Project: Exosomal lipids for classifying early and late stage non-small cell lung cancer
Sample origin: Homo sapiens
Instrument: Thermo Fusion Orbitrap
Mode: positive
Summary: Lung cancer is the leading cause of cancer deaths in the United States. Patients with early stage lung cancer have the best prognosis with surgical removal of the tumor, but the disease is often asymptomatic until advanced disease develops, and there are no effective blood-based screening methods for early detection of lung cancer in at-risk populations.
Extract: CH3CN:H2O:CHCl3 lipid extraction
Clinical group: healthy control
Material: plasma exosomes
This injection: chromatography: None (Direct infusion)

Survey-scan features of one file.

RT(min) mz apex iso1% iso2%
0.96 281.138 2.0e5 - -
1.05 936.748 1.5e5 - -
1.14 742.575 1.8e5 - -
1.14 301.204 1.5e5 - -
1.23 850.786 6.2e5 - -
1.23 312.290 2.8e5 - -
1.23 298.186 1.8e5 - -
1.23 410.472 1.6e5 - -
1.23 226.180 1.4e5 - -
1.31 566.889 2.0e5 - -
1.40 226.951 2.4e5 - -
1.40 640.393 1.7e5 - -
1.49 417.218 4.1e5 - -
1.49 996.600 1.6e5 - -
1.58 376.815 1.8e5 - -
1.58 653.422 1.6e5 - -
1.67 605.373 1.9e5 - -
1.67 757.448 1.8e5 - -
1.94 503.324 1.0e6 - -
1.94 812.616 4.6e5 - -
1.94 569.461 4.5e5 - -
1.94 605.373 2.2e5 - -
2.03 315.309 2.3e5 - -
2.03 318.218 2.0e5 - -
2.03 492.324 1.9e5 - -
2.03 592.318 1.8e5 - -
2.03 504.280 1.7e5 - -
2.03 246.270 1.7e5 - -
2.21 355.220 4.2e5 - -
2.21 386.238 4.0e5 - -
2.21 890.715 3.9e5 65 -
2.21 788.537 2.7e5 - -
2.21 335.223 2.4e5 - -
2.21 620.349 2.4e5 - -
2.21 313.209 2.1e5 - -
2.30 862.684 9.1e5 71 -
2.30 377.233 3.7e5 - -
2.30 421.259 3.3e5 - -
2.30 538.431 2.9e5 - -
2.30 708.512 2.8e5 - -
2.30 548.328 2.3e5 - -
2.30 832.563 2.2e5 - -
2.30 298.186 2.1e5 - -
2.30 562.307 2.0e5 - -
2.30 426.270 1.9e5 - -
2.39 244.263 1.9e7 16 -
2.39 432.280 1.7e7 18 2
2.39 476.307 1.4e7 21 2
2.39 388.254 1.4e7 17 -
2.39 288.290 1.2e7 18 -
2.39 520.333 1.1e7 24 -
2.39 272.295 8.2e6 16 -
2.39 564.359 6.6e6 22 -
2.39 344.228 6.2e6 15 -
2.39 560.328 4.8e6 22 -
2.39 316.321 4.6e6 18 -
2.39 516.302 4.2e6 23 -
2.39 604.354 4.1e6 25 -
2.39 906.710 3.4e6 65 17
2.39 195.102 3.3e6 8 -
2.39 608.385 3.2e6 26 -
2.39 472.275 3.0e6 19 -
2.39 300.202 2.9e6 10 -
2.39 648.380 2.8e6 24 -
2.39 874.786 2.7e6 - -
2.39 327.201 2.7e6 15 -
2.39 371.228 2.7e6 15 -
2.39 271.274 2.2e6 18 -
2.39 272.258 2.1e6 14 -
2.39 694.496 2.0e6 44 -
2.39 428.249 1.9e6 18 -
2.39 304.285 1.6e6 - -
2.39 692.406 1.5e6 32 -
2.39 415.254 1.4e6 14 -
2.39 228.269 1.3e6 - -
2.39 934.741 1.3e6 78 -
2.39 652.412 1.2e6 27 -
2.39 200.237 1.1e6 - -
2.39 300.290 1.1e6 - -
2.39 299.306 9.2e5 - -
2.39 384.223 9.0e5 - -
2.39 256.175 8.9e5 - -
2.39 283.175 7.6e5 - -
2.39 302.269 7.3e5 - -
2.39 736.433 7.2e5 49 -
2.39 332.316 7.0e5 - -
2.39 474.291 6.9e5 - -
2.39 850.786 6.5e5 - -
2.39 518.317 6.3e5 - -
2.39 569.454 6.3e5 50 -
2.39 459.280 6.0e5 - -
2.39 696.438 5.9e5 - -
2.39 692.480 5.9e5 45 -
2.39 195.123 5.5e5 - -
2.39 602.375 5.2e5 - -
2.39 558.349 5.0e5 - -
2.39 646.401 4.7e5 - -
2.39 514.322 4.6e5 - -
2.39 690.427 4.6e5 - -
2.39 279.232 4.4e5 - -
2.39 614.442 4.4e5 - -
2.39 1055.900 4.3e5 95 -
2.39 558.312 4.3e5 - -
2.39 700.484 4.1e5 - -
2.39 606.370 3.9e5 - -
2.39 578.338 3.8e5 - -
2.39 602.338 3.7e5 - -
2.39 904.833 3.5e5 - -
2.39 534.312 3.5e5 - -
2.39 656.458 3.5e5 - -
2.39 766.581 3.4e5 - -
2.39 367.196 3.4e5 - -
2.39 411.222 3.2e5 - -
2.39 744.510 3.2e5 - -
2.39 503.306 3.2e5 - -
2.39 514.286 3.1e5 - -
2.39 462.291 3.0e5 - -
2.39 504.296 2.9e5 - -
2.39 670.510 2.9e5 - -
2.39 646.365 2.9e5 - -
2.39 622.365 2.9e5 - -
2.39 488.270 2.9e5 - -
2.39 460.275 2.8e5 - -
2.39 546.312 2.8e5 - -
2.39 545.457 2.7e5 - -
2.39 506.317 2.6e5 - -
2.39 576.323 2.5e5 - -
2.39 260.258 2.5e5 - -
2.39 686.499 2.4e5 - -
2.39 610.489 2.4e5 - -
2.39 357.236 2.4e5 - -
2.39 443.273 2.4e5 - -
2.39 340.197 2.3e5 - -
2.39 544.333 2.2e5 - -
2.39 284.295 2.0e5 - -
2.48 529.462 1.2e7 35 5
2.48 219.174 7.7e6 13 -
2.48 193.122 4.1e6 - -
2.48 578.514 3.1e6 42 -
2.48 473.399 2.0e6 30 -
2.48 235.169 2.0e6 16 -
2.48 564.499 1.8e6 35 -
2.48 221.154 1.7e6 - -
2.48 548.504 1.3e6 36 -
2.48 580.494 1.2e6 33 -
2.48 606.546 1.0e6 - -
2.48 291.195 1.0e6 - -
2.48 583.470 7.5e5 47 -
2.48 533.457 6.9e5 - -
2.48 505.425 6.7e5 - -
2.48 179.107 6.4e5 - -
2.48 209.117 6.3e5 - -
2.48 562.343 5.6e5 - -
2.48 430.265 5.5e5 - -
2.48 1057.916 5.4e5 76 -
2.48 249.185 5.2e5 - -
2.48 255.159 4.9e5 - -
2.48 491.410 4.7e5 - -
2.48 221.117 4.6e5 - -
2.48 282.279 4.6e5 - -
2.48 277.180 4.6e5 - -
2.48 217.159 4.4e5 - -
2.48 489.394 4.3e5 - -
2.48 455.249 4.3e5 - -
2.48 161.096 4.2e5 - -
2.48 283.190 4.0e5 - -
2.48 780.459 4.0e5 - -
2.48 522.452 3.6e5 - -
2.48 806.585 3.3e5 - -
2.48 402.233 3.2e5 - -
2.48 256.263 3.2e5 - -
2.48 532.296 3.2e5 - -
2.48 502.286 3.0e5 - -
2.48 333.205 3.0e5 - -
2.48 418.265 2.9e5 - -
2.48 223.133 2.9e5 - -
2.48 612.432 2.8e5 - -
2.48 737.546 2.8e5 - -
2.48 690.391 2.6e5 - -
2.48 530.354 2.4e5 - -
2.48 294.206 2.2e5 - -
2.76 215.073 1.6e3 - -
2.76 1277.937 3.7e2 - -
2.86 202.075 1.5e3 - -
2.86 202.082 8.6e2 - -
2.86 1204.104 8.6e2 - -
2.86 201.065 6.4e2 - -
2.86 206.109 5.5e2 - -
2.86 202.072 4.5e2 - -
2.86 1389.950 3.6e2 - -
2.86 187.247 3.6e2 - -
2.95 216.081 7.2e2 - -
2.95 1204.019 6.1e2 - -
2.95 201.640 4.6e2 - -
2.95 178.078 4.5e2 - -
2.95 201.082 2.6e2 - -
3.05 202.078 5.8e5 18 1
3.05 204.093 7.8e3 17 -
3.05 205.101 1.3e3 - -
3.05 190.065 1.2e3 - -
